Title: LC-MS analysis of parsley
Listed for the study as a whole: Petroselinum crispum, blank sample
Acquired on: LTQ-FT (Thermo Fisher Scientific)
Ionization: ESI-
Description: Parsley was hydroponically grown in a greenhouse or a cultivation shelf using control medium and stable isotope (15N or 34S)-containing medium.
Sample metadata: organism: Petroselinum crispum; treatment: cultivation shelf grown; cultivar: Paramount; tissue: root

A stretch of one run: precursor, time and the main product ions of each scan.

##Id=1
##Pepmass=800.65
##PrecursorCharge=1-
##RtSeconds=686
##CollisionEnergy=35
Ion m/z      Rel. Int.
296.87       5
380.65       29
464.42       24
548.43       77
632.42       69
715.86       11
716.60       100
END

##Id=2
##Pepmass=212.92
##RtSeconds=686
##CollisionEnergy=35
Ion m/z      Rel. Int.
128.91       100
END

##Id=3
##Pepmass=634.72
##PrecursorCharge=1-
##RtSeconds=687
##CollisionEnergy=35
Ion m/z      Rel. Int.
380.72       6
382.70       16
444.39       5
466.14       4
466.77       14
548.53       14
550.60       100
616.69       6
END

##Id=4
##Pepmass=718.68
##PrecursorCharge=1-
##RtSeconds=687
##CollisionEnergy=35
Ion m/z      Rel. Int.
378.48       5
380.71       4
382.58       4
466.64       22
529.53       5
548.64       9
550.53       33
632.58       13
633.85       17
634.72       100
644.80       4
652.01       8
671.91       18
672.77       14
702.23       7
END

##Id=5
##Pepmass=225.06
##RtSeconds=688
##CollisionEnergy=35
Ion m/z      Rel. Int.
173.18       5
179.03       100
END

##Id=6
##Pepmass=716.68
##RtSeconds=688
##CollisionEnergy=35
Ion m/z      Rel. Int.
463.09       8
528.73       9
548.51       21
549.20       4
557.71       5
574.00       4
632.61       100
633.21       8
641.65       6
644.98       7
670.70       8
END

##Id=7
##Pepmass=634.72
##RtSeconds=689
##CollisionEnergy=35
Ion m/z      Rel. Int.
308.25       16
421.85       6
440.52       6
444.82       4
446.17       8
466.74       34
516.71       5
528.65       10
534.28       5
550.27       42
550.90       100
557.94       19
558.90       5
560.88       23
562.60       15
574.88       5
589.14       9
590.68       11
594.01       6
616.87       48
617.58       10
END

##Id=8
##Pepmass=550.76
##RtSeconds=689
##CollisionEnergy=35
Ion m/z      Rel. Int.
296.01       4
380.74       6
382.79       9
464.73       7
465.86       7
466.78       100
476.89       10
491.90       9
504.67       20
514.95       4
532.91       27
END

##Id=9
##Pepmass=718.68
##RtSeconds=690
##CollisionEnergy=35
Ion m/z      Rel. Int.
422.88       6
436.71       5
508.15       4
510.14       14
511.87       8
529.86       12
550.87       6
556.92       6
576.27       7
588.26       11
613.16       10
634.71       100
642.96       16
645.10       20
654.24       14
658.92       8
659.92       12
672.75       35
681.85       6
700.92       6
END

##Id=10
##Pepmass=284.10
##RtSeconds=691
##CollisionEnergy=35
Ion m/z      Rel. Int.
104.04       48
116.13       6
140.23       8
164.20       7
182.14       100
200.16       7
207.99       6
212.19       15
222.24       16
237.92       12
239.59       13
257.10       6
266.10       12
END

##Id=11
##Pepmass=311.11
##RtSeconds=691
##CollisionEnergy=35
Ion m/z      Rel. Int.
96.84        9
99.09        12
130.86       100
136.74       4
138.03       21
161.15       5
162.93       9
168.01       21
182.98       16
198.00       5
225.00       18
226.74       20
239.90       25
275.87       16
293.98       88
294.77       31
END

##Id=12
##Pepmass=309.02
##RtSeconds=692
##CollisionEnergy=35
Ion m/z      Rel. Int.
96.87        8
173.08       75
225.07       6
291.03       100
END

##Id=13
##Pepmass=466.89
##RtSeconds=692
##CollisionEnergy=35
Ion m/z      Rel. Int.
130.98       4
215.03       6
258.17       12
296.24       5
297.06       56
298.77       6
300.49       12
301.12       100
317.25       6
324.04       10
331.07       6
334.94       22
336.37       6
339.06       15
355.22       6
362.14       22
368.89       7
381.08       19
383.09       47
394.53       19
399.99       12
405.05       4
407.13       6
408.13       14
420.98       39
428.25       5
431.06       30
448.96       31
END

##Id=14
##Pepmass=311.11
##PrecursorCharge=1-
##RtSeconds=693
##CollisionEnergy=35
Ion m/z      Rel. Int.
113.04       16
131.04       100
131.77       16
138.21       35
173.37       7
180.85       6
214.10       4
222.92       11
224.06       34
227.08       8
267.36       13
269.93       22
END

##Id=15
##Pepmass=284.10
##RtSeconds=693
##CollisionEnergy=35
Ion m/z      Rel. Int.
103.89       52
138.15       9
182.16       46
211.95       9
222.19       4
266.05       100
END

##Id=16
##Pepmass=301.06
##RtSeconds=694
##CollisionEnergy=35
Ion m/z      Rel. Int.
112.92       11
130.98       100
END

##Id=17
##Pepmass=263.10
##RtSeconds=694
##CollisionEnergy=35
Ion m/z      Rel. Int.
130.96       100
END

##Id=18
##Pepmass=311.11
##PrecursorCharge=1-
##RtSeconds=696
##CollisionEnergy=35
Ion m/z      Rel. Int.
114.92       26
130.99       100
132.14       62
138.19       29
175.32       12
179.16       32
212.12       20
221.20       18
222.88       21
224.28       20
265.36       12
267.07       9
267.88       12
293.16       14
294.19       40
295.00       16
END

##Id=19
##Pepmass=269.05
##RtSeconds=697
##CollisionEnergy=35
Ion m/z      Rel. Int.
88.91        40
96.88        17
113.01       8
127.44       10
128.15       8
130.93       62
132.02       24
132.96       89
136.91       11
167.03       5
181.01       38
193.15       5
203.29       6
204.92       13
223.13       28
225.15       25
226.02       22
227.19       6
230.93       6
233.24       7
239.19       8
251.18       100
252.13       19
269.11       4
END

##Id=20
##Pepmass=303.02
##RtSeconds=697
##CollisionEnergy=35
Ion m/z      Rel. Int.
131.94       100
END

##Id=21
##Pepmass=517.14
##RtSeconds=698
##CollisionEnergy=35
Ion m/z      Rel. Int.
161.06       7
175.01       100
293.24       6
308.97       9
337.24       34
343.96       33
346.96       11
351.36       10
363.38       6
381.02       4
457.19       23
498.93       5
END

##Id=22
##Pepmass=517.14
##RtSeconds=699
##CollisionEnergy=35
Ion m/z      Rel. Int.
157.04       7
175.01       100
337.22       13
344.06       4
457.11       10
END

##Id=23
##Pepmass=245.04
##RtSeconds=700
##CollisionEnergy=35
Ion m/z      Rel. Int.
152.92       100
170.99       8
END

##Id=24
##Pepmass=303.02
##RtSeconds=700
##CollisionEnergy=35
Ion m/z      Rel. Int.
131.91       100
END

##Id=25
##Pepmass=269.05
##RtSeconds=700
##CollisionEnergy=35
Ion m/z      Rel. Int.
88.79        16
96.78        32
99.05        7
127.32       16
133.10       100
149.01       8
159.21       6
181.04       32
182.12       21
184.02       22
194.91       16
196.83       10
223.08       59
224.97       28
226.05       34
269.40       23
END

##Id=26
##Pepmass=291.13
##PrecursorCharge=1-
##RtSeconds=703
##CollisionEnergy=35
Ion m/z      Rel. Int.
145.03       100
END

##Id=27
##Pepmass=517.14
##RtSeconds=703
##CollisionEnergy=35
Ion m/z      Rel. Int.
156.93       4
175.05       100
457.22       12
END

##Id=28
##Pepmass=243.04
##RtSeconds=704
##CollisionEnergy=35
Ion m/z      Rel. Int.
78.88        9
96.84        100
145.07       26
225.06       11
END

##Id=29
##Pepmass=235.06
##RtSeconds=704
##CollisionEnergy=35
Ion m/z      Rel. Int.
96.97        9
98.80        5
162.87       7
193.10       5
216.87       100
220.03       9
END

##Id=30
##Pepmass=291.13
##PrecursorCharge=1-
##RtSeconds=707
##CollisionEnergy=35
Ion m/z      Rel. Int.
145.07       100
END

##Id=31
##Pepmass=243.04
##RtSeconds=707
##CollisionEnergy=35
Ion m/z      Rel. Int.
78.91        11
96.83        100
144.98       30
225.06       7
END

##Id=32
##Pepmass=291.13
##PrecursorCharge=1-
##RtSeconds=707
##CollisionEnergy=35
Ion m/z      Rel. Int.
145.02       100
146.08       70
END

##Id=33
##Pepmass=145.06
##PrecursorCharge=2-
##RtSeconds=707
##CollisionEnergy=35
Ion m/z      Rel. Int.
108.99       8
126.97       100
127.95       13
END

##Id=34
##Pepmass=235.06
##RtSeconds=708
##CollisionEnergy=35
Ion m/z      Rel. Int.
88.96        13
97.04        14
151.87       30
217.05       100
END

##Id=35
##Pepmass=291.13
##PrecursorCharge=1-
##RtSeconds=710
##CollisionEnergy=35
Ion m/z      Rel. Int.
145.05       100
END

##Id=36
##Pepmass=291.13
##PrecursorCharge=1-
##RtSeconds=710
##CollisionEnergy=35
Ion m/z      Rel. Int.
145.00       93
146.04       100
END

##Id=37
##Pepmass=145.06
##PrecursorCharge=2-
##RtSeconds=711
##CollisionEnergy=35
Ion m/z      Rel. Int.
108.91       7
126.94       100
128.02       13
END

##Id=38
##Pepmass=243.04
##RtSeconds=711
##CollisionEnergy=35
Ion m/z      Rel. Int.
78.78        8
96.93        100
145.02       35
225.09       19
END

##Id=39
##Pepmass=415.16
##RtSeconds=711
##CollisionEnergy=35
Ion m/z      Rel. Int.
130.97       4
148.98       8
178.95       8
209.05       6
269.04       100
END

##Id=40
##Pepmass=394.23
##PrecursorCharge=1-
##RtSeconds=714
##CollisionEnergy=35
Ion m/z      Rel. Int.
127.06       8
144.98       100
END
